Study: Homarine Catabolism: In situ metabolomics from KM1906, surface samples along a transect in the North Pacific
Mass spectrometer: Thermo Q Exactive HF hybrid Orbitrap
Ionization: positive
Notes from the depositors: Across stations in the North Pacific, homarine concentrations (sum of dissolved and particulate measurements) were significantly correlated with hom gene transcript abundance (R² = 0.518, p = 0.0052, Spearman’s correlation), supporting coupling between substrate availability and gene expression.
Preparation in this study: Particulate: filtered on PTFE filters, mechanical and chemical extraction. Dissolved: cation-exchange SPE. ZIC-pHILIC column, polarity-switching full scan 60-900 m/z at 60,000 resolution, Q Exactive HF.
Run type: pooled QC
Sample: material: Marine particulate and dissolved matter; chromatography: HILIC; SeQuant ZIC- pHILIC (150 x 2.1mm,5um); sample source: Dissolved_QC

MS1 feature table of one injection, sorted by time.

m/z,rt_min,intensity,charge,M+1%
97.040,7.39,7.1e4,-,-
141.038,7.39,6.2e4,-,-
195.088,7.39,6.1e4,-,-
150.965,7.39,5.8e4,-,-
228.232,7.39,3.4e4,-,-
151.012,7.41,5.9e4,-,-
66.035,7.41,5.2e4,-,-
147.081,7.42,6.2e4,-,-
230.175,7.42,4.5e4,-,-
87.094,7.44,7.4e4,-,-
227.529,7.44,7.3e4,-,-
86.097,7.44,5.9e4,-,-
98.090,7.44,5.3e4,-,-
212.165,7.44,5.2e4,-,-
142.123,7.44,5.1e4,-,-
109.040,7.46,6.6e4,-,-
60.058,7.46,6.6e4,-,-
140.143,7.46,6.2e4,-,-
122.097,7.46,5.4e4,-,-
103.087,7.47,7.6e4,-,-
136.062,7.47,5.8e4,-,-
261.121,7.49,9.0e4,-,-
105.045,7.49,5.7e4,-,-
198.149,7.49,5.3e4,-,-
105.954,7.49,3.8e4,-,-
343.154,7.50,8.3e4,-,-
388.212,7.50,7.5e4,-,-
73.077,7.50,6.5e4,-,-
88.051,7.50,5.8e4,-,-
392.288,7.50,5.5e4,-,-
215.088,7.50,5.4e4,-,-
126.105,7.52,9.2e4,-,-
189.114,7.52,6.3e4,-,-
89.080,7.52,3.6e4,-,-
278.903,7.53,6.1e4,-,-
322.910,7.53,4.0e4,-,-
174.055,7.55,4.8e4,-,-
140.107,7.55,4.6e4,-,-
126.066,7.55,4.3e4,-,-
115.965,7.55,3.9e4,-,-
